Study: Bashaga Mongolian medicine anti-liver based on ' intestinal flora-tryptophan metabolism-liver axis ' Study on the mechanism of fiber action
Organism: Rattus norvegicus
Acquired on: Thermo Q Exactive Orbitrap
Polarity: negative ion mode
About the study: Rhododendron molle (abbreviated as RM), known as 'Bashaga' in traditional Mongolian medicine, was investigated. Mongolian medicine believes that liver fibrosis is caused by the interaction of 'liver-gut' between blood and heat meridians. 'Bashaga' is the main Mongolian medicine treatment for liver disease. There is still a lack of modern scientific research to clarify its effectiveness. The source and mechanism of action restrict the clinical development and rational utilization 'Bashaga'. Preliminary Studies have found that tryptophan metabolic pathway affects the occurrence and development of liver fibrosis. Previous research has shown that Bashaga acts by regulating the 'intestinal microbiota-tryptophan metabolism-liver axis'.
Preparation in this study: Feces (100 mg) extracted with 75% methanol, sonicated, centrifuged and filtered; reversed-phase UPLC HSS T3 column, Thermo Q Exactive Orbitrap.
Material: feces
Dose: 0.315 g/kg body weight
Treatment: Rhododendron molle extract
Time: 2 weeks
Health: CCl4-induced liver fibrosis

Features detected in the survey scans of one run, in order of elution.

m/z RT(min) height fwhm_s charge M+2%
293.2120 7.43 8.2e4 9 - -
191.9453 7.43 8.1e4 48 - -
166.8906 7.43 7.1e4 46 - -
642.4657 7.43 6.2e4 31 - -
476.3461 7.43 5.1e4 20 - -
224.8029 7.43 5.0e4 41 - -
563.3574 7.43 4.6e4 11 - -
374.2444 7.43 4.4e4 26 - -
489.2850 7.43 3.9e4 17 - -
124.8899 7.47 4.1e5 61 - -
309.2069 7.47 3.7e5 15 - -
102.9474 7.47 2.3e5 109 - -
364.2524 7.47 1.7e5 9 - -
212.8839 7.47 1.6e5 48 - -
162.0185 7.47 1.1e5 198 - -
523.3635 7.47 1.1e5 61 1 -
511.3633 7.47 8.6e4 11 - -
483.2705 7.47 5.9e4 13 - -
526.2909 7.47 5.4e4 9 - -
423.2746 7.47 3.7e4 22 - -
489.3219 7.51 5.6e5 11 1 -
536.3226 7.51 4.5e5 9 1 -
224.9081 7.51 4.5e5 59 - -
441.3005 7.51 4.0e5 9 1 -
504.3693 7.51 3.9e5 9 1 -
293.2484 7.51 3.0e5 11 - -
239.9031 7.51 2.1e5 48 - -
541.3147 7.51 2.0e5 9 - -
598.1915 7.51 1.8e5 7 - -
188.8937 7.51 1.5e5 50 - -
504.2967 7.51 1.4e5 7 1 -
337.2384 7.51 1.2e5 11 - -
601.2466 7.51 1.1e5 9 - -
653.2365 7.51 1.1e5 7 - -
216.0125 7.51 9.2e4 63 - -
178.9149 7.51 6.4e4 68 - -
362.8751 7.51 6.0e4 100 - -
308.8637 7.51 4.9e4 100 - -
465.3215 7.51 4.7e4 28 - -
158.9773 7.51 4.2e4 20 - -
401.0875 7.51 3.9e4 11 - -
217.8771 7.51 3.7e4 44 - -
155.8958 7.51 3.4e4 28 - -
163.0026 7.51 3.4e4 63 - -
299.2588 7.51 3.3e4 22 - -
538.3535 7.54 4.9e5 9 1 10
379.2851 7.54 4.0e5 11 - -
103.9188 7.54 2.4e5 57 - -
336.8584 7.54 1.5e5 87 - -
163.9276 7.54 1.4e5 103 - -
193.9098 7.54 1.3e5 37 - -
104.9266 7.54 1.0e5 57 - -
324.8457 7.54 9.4e4 50 - -
225.9260 7.54 8.9e4 42 - -
457.2966 7.54 7.6e4 22 1 -
431.2802 7.54 7.3e4 22 - -
321.2431 7.54 6.7e4 9 - -
159.8857 7.54 5.1e4 33 - -
213.9159 7.58 3.3e5 46 - -
460.2838 7.58 3.2e5 7 1 -
540.3306 7.58 2.7e5 7 - -
149.9119 7.58 2.0e5 48 - -
603.2622 7.58 1.3e5 9 - -
525.3207 7.58 1.3e5 9 - -
480.3407 7.58 1.0e5 20 - -
618.1747 7.58 9.7e4 13 - -
620.1689 7.58 9.4e4 9 - -
198.8076 7.58 5.2e4 68 - -
491.3009 7.58 4.8e4 31 - -
208.9357 7.58 4.7e4 33 - -
613.3778 7.58 4.7e4 20 - -
332.1737 7.58 4.5e4 42 - -
262.8582 7.58 4.0e4 11 - -
207.9305 7.58 3.9e4 13 - -
579.2613 7.58 3.7e4 11 - -
479.2848 7.58 3.4e4 11 - -
209.9483 7.62 1.6e5 68 - -
503.3377 7.62 1.5e5 15 1 -
543.2573 7.62 1.1e5 11 - -
307.8557 7.62 1.0e5 72 - -
180.8986 7.62 9.8e4 103 - -
617.2936 7.62 6.9e4 9 - -
351.1846 7.62 6.2e4 9 - -
136.9085 7.62 5.6e4 77 - -
625.4673 7.62 4.9e4 13 - -
340.2030 7.62 4.8e4 68 - -
485.2564 7.62 4.2e4 9 - -
320.8861 7.62 3.8e4 33 - -
549.3792 7.62 3.2e4 17 - -
535.2731 7.65 4.9e5 15 1 -
716.3703 7.65 2.3e5 9 1 -
277.1442 7.65 2.0e5 9 - -
471.3474 7.65 1.9e5 9 - -
373.2049 7.65 1.3e5 11 - -
653.3737 7.65 1.1e5 9 - -
291.1601 7.65 1.1e5 7 - -
621.3999 7.65 8.8e4 11 - -
469.2952 7.65 7.9e4 9 - -
361.2382 7.65 6.4e4 28 - -
341.2695 7.65 6.4e4 20 - -
146.0235 7.65 3.4e4 15 - -
222.9128 7.65 3.4e4 31 - -
461.3269 7.69 5.8e5 13 1 -
537.2551 7.69 5.2e5 9 - -
402.2681 7.69 4.3e5 9 1 -
396.0922 7.69 2.3e5 9 - -
527.3034 7.69 1.9e5 11 1 -
371.1524 7.69 1.7e5 7 - -
255.2318 7.69 1.5e5 7 - -
398.0890 7.69 1.4e5 9 - -
620.1901 7.69 1.1e5 11 - -
178.8330 7.69 1.1e5 85 - -
354.1500 7.69 6.4e4 13 - -
432.0692 7.69 6.0e4 13 - -
423.1113 7.69 5.6e4 18 - -
434.0658 7.69 5.4e4 11 - -
339.2154 7.69 4.8e4 13 - -
523.2727 7.69 4.6e4 22 - -
405.2647 7.69 3.6e4 17 - -
477.3582 7.73 3.4e5 11 1 -
224.8263 7.73 3.2e5 85 - -
132.8666 7.73 3.1e5 129 - -
564.3323 7.73 2.9e5 11 1 -
502.2937 7.73 2.7e5 9 1 -
573.3788 7.73 2.3e5 9 1 -
525.2891 7.73 1.6e5 11 1 -
176.8359 7.73 1.2e5 70 - -
333.2047 7.73 1.2e5 9 - -
361.2959 7.73 1.2e5 9 - -
226.8234 7.73 1.0e5 68 - -
193.8147 7.73 9.9e4 72 - -
259.8160 7.73 8.3e4 79 - -
647.3613 7.73 8.0e4 9 - -
492.3405 7.73 7.8e4 13 - -
481.2631 7.73 7.2e4 11 - -
637.4306 7.73 4.8e4 11 - -
605.2424 7.73 4.8e4 11 - -
179.8408 7.73 4.7e4 37 - -
177.8438 7.73 4.7e4 37 - -
180.8301 7.73 4.0e4 66 - -
502.3238 7.73 3.7e4 24 - -
705.4328 7.73 3.7e4 26 - -
112.9979 7.73 3.3e4 28 - -
587.3221 7.76 4.6e5 9 1 -
222.8292 7.76 3.2e5 85 - -
557.3115 7.76 2.7e5 11 - -
475.3061 7.76 2.6e5 9 1 -
241.1805 7.76 1.4e5 9 - -
431.3163 7.76 1.4e5 33 - -
598.3357 7.76 1.3e5 9 - -
725.3955 7.76 1.2e5 9 - -
539.3019 7.76 8.3e4 33 1 -
403.2851 7.76 7.7e4 11 - -
553.2840 7.76 6.7e4 13 - -
251.2013 7.76 5.2e4 13 - -
257.2120 7.76 4.6e4 13 - -
464.3459 7.76 4.5e4 24 - -
190.0137 7.76 4.5e4 42 - -
196.8105 7.76 4.5e4 26 - -
535.3635 7.76 4.0e4 37 - -
161.8746 7.76 3.4e4 31 - -
323.2225 7.80 5.1e5 9 1 -
455.3164 7.80 4.3e5 11 - -
580.3273 7.80 2.6e5 20 - -
535.3163 7.80 1.8e5 9 - -
537.3247 7.80 1.3e5 13 1 -
237.2219 7.80 1.0e5 7 - -
531.2815 7.80 6.7e4 15 - -
481.2972 7.80 5.7e4 11 - -
519.2416 7.80 4.5e4 9 - -
536.1129 7.80 4.0e4 11 - -
427.2848 7.80 4.0e4 26 - -
593.2413 7.84 1.4e5 9 - -
515.2991 7.84 1.1e5 9 - -
445.3322 7.84 7.9e4 24 - -
215.8798 7.84 7.6e4 66 - -
569.4057 7.84 6.1e4 11 - -
497.3478 7.84 5.0e4 48 - -
199.8860 7.84 4.9e4 59 - -
461.2730 7.84 3.8e4 35 - -
557.3205 7.87 3.9e5 7 1 -
480.3103 7.87 1.6e5 9 1 -
608.3178 7.87 1.5e5 11 - -
530.3017 7.87 1.1e5 7 - -
576.3324 7.87 7.9e4 11 - -
476.2824 7.87 5.5e4 9 - -
297.8268 7.87 4.1e4 39 - -
315.2539 7.91 3.3e5 11 1 -
469.2954 7.91 9.4e4 11 - -
163.8458 7.91 4.6e4 35 - -
571.3271 7.91 4.4e4 9 - -
365.2695 7.91 3.8e4 17 - -
534.1159 7.91 3.7e4 15 - -
291.1963 7.94 3.4e5 9 - -
434.0716 7.94 3.1e5 9 - -
436.0684 7.94 2.1e5 9 - -
240.9016 7.94 2.1e5 87 - -
255.8217 7.94 1.7e5 87 - -
221.8418 7.94 1.2e5 81 - -
213.8824 7.94 1.0e5 87 - -
409.1320 7.94 1.0e5 9 - -
392.1295 7.94 8.6e4 9 - -
581.3312 7.94 8.1e4 20 - -
457.2961 7.94 7.8e4 15 - -
251.8456 7.94 5.7e4 46 - -
363.2209 7.94 5.2e4 24 - -
659.5095 7.98 2.9e5 13 1 -
523.3119 7.98 2.8e5 22 - -
507.3321 7.98 1.9e5 17 1 -
361.2593 7.98 9.1e4 13 - -
499.2730 7.98 8.7e4 11 - -
267.1962 7.98 8.3e4 9 - -
453.3000 7.98 6.2e4 13 - -
505.3166 7.98 5.6e4 24 - -
537.3429 7.98 4.8e4 13 - -
188.8605 7.98 3.7e4 39 - -
128.0089 8.02 4.6e5 28 - -
517.3146 8.02 3.2e5 11 1 -
493.3003 8.02 3.0e5 9 1 -
512.3226 8.02 3.0e5 9 1 -
549.2520 8.02 2.2e5 9 - -
257.8189 8.02 1.7e5 90 - -
548.3411 8.02 1.2e5 7 - -
534.3045 8.02 1.2e5 9 - -
583.3354 8.02 8.6e4 11 - -
535.3083 8.02 7.7e4 9 - -
463.3792 8.02 7.3e4 22 1 -
249.8484 8.02 7.1e4 63 - -
574.1914 8.02 6.8e4 9 - -
303.1995 8.02 6.6e4 17 - -
427.2512 8.02 5.5e4 11 - -
541.3159 8.02 5.2e4 11 - -
617.2397 8.02 4.4e4 9 - -
506.3228 8.02 4.1e4 9 - -
248.9213 8.02 3.6e4 83 - -
207.9178 8.05 2.8e5 109 - -
549.3310 8.05 2.2e5 9 - -
482.3564 8.05 2.0e5 11 - -
543.3900 8.05 1.4e5 9 - -
537.2888 8.05 1.3e5 35 1 -
455.2413 8.05 8.7e4 11 - -
352.8531 8.05 4.6e4 13 - -
353.8484 8.05 3.4e4 33 - -
624.3509 8.09 5.5e5 9 1 -
483.3112 8.09 4.5e5 9 1 -
343.2486 8.09 1.9e5 13 - -
601.2466 8.09 1.5e5 11 - -
870.5544 8.09 1.2e5 9 - -
546.2813 8.09 1.2e5 9 - -
578.2178 8.09 1.0e5 9 - -
552.3357 8.09 8.2e4 9 - -
618.1534 8.09 8.1e4 13 - -
495.2780 8.09 8.0e4 17 - -
144.9421 8.09 7.5e4 85 - -
540.3533 8.09 7.1e4 20 - -
563.2701 8.09 6.5e4 11 - -
459.3494 8.09 6.4e4 13 - -
724.9087 8.09 6.3e4 57 - -
421.2954 8.09 6.0e4 15 - -
699.9127 8.09 4.8e4 52 - -
252.9159 8.09 4.0e4 79 - -
433.3319 8.13 5.0e5 11 1 -
501.3211 8.13 1.4e5 11 1 -
188.9322 8.13 5.8e4 109 - -
407.2109 8.13 4.8e4 9 - -
246.8637 8.13 4.7e4 96 - -
557.2730 8.13 3.8e4 15 - -
653.4622 8.13 3.7e4 11 - -
126.8797 8.13 3.4e4 31 - -
146.0235 8.13 3.2e4 20 - -
405.3006 8.16 5.2e5 11 1 -
523.3045 8.16 4.3e5 20 - -
289.1807 8.16 1.7e5 9 - -
219.8447 8.16 1.6e5 87 - -
489.3218 8.16 1.4e5 13 1 -
443.3163 8.16 1.3e5 15 - -
232.8581 8.16 8.4e4 70 - -
259.8774 8.16 5.0e4 59 - -
425.2694 8.16 4.2e4 20 - -
725.3947 8.16 4.1e4 11 - -
431.2800 8.16 3.9e4 17 - -
389.9211 8.16 3.5e4 20 - -
587.3581 8.20 3.1e5 9 1 -
353.2694 8.20 2.0e5 15 1 -
221.1541 8.20 2.0e5 9 - -
447.3474 8.20 1.5e5 11 1 -
584.2119 8.20 1.1e5 20 - -
441.1924 8.20 8.0e4 20 - -
639.3949 8.20 7.8e4 11 - -
683.3852 8.20 7.0e4 17 1 -
525.3212 8.20 6.5e4 17 - -
586.2086 8.20 6.2e4 13 - -
435.3117 8.20 5.8e4 11 - -
494.3563 8.20 4.1e4 22 - -
335.2590 8.24 4.0e5 11 - -
451.3428 8.24 3.9e5 9 1 -
466.2932 8.24 3.3e5 11 - -
461.3271 8.24 3.0e5 11 1 -
489.3583 8.24 1.3e5 31 1 -
514.3382 8.24 1.0e5 13 - -
458.1826 8.24 6.0e4 13 - -
157.8618 8.24 5.8e4 90 - -
396.0923 8.24 5.3e4 13 - -
371.1525 8.24 5.0e4 13 - -
624.4550 8.24 4.9e4 26 - -
582.1962 8.24 3.9e4 11 - -
243.1961 8.27 4.1e5 9 - -
385.2362 8.27 1.2e5 9 - -
361.2384 8.27 1.1e5 11 - -
445.3319 8.27 1.1e5 20 - -
604.1950 8.27 9.8e4 18 - -
506.3231 8.27 6.2e4 9 - -
532.9249 8.27 5.8e4 57 - -
634.3332 8.27 5.1e4 9 - -
485.2905 8.27 5.0e4 11 - -
241.7929 8.27 3.6e4 61 - -
377.2707 8.27 3.3e4 26 - -
373.2378 8.31 3.2e5 9 - -
698.9095 8.31 2.7e5 50 - -
417.3006 8.31 2.0e5 9 1 -
455.2413 8.31 1.7e5 13 1 -
421.2959 8.31 1.6e5 7 - -
337.2384 8.31 1.5e5 18 - -
287.2225 8.31 1.5e5 9 - -
293.2486 8.31 1.4e5 13 - -
583.3363 8.31 1.4e5 11 - -
503.3372 8.31 1.3e5 11 - -
568.2169 8.31 1.2e5 9 - -
425.2306 8.31 1.0e5 13 - -
606.1918 8.31 9.7e4 9 - -
506.3573 8.31 8.2e4 13 - -
570.2139 8.31 7.8e4 9 - -
465.3214 8.31 6.1e4 22 - -
351.1844 8.31 5.7e4 9 - -
325.2382 8.31 4.6e4 9 - -
517.3528 8.31 3.6e4 9 - -
243.7901 8.31 3.3e4 15 - -
493.3011 8.35 3.9e5 9 1 -
247.1700 8.35 2.1e5 9 - -
602.1784 8.35 1.4e5 9 - -
524.3348 8.35 1.3e5 9 - -
437.3115 8.38 4.1e5 9 1 -
655.4783 8.38 1.3e5 46 1 -
419.2800 8.38 1.1e5 20 - -
416.2838 8.38 9.5e4 15 - -
526.3519 8.38 8.7e4 7 - -
244.8964 8.38 8.4e4 81 - -
338.8586 8.38 6.0e4 89 - -
294.2155 8.38 3.8e4 13 - -
471.3476 8.42 4.2e5 9 1 -
347.2588 8.42 2.2e5 9 - -
205.8389 8.42 1.6e5 81 - -
207.8359 8.42 1.5e5 79 - -
125.8719 8.42 1.4e5 85 - -
215.8678 8.42 1.2e5 70 - -
127.8689 8.42 8.9e4 70 - -
217.8649 8.42 8.2e4 72 - -
700.9067 8.42 8.1e4 57 - -
285.2434 8.42 6.5e4 9 - -
246.8949 8.42 6.5e4 57 - -
469.2586 8.42 6.1e4 13 - -
242.8871 8.42 5.8e4 50 - -
161.8488 8.42 4.9e4 57 - -
295.7358 8.42 4.7e4 18 - -
297.7329 8.42 4.5e4 31 - -
159.8589 8.42 3.9e4 68 - -
446.3356 8.42 3.6e4 9 - -
463.3428 8.46 2.3e5 31 1 -
335.2202 8.46 1.6e5 7 - -
453.3009 8.46 1.6e5 7 - -
457.2960 8.46 1.2e5 11 - -
265.2171 8.46 1.1e5 26 - -
182.9183 8.46 8.5e4 90 - -
267.1963 8.46 6.3e4 13 - -
209.8331 8.46 5.1e4 85 - -
317.2143 8.46 4.5e4 22 - -
466.2932 8.49 4.7e5 11 1 -
538.1285 8.49 2.3e5 13 - -
536.1316 8.49 2.1e5 11 - -
504.2183 8.49 1.6e5 15 1 -
475.2152 8.49 1.1e5 13 - -
494.1897 8.49 9.2e4 13 - -
419.3166 8.49 7.6e4 13 - -
343.2309 8.49 6.9e4 15 - -
557.2007 8.49 6.1e4 13 - -
560.1926 8.49 5.9e4 11 - -
540.1254 8.49 5.8e4 11 - -
179.8408 8.49 5.3e4 18 - -
504.3092 8.49 5.0e4 15 - -
189.9306 8.49 3.2e4 52 - -
407.3013 8.53 5.5e5 9 - -
397.1681 8.53 4.8e5 9 1 -
361.2958 8.53 4.8e5 7 - -
422.1082 8.53 3.3e5 24 1 75
255.1962 8.53 2.8e5 9 - -
293.2121 8.53 2.3e5 17 - -
365.2306 8.53 1.8e5 13 - -
460.0818 8.53 1.6e5 11 1 31
439.2849 8.53 1.6e5 11 - -
458.0847 8.53 1.5e5 13 - -
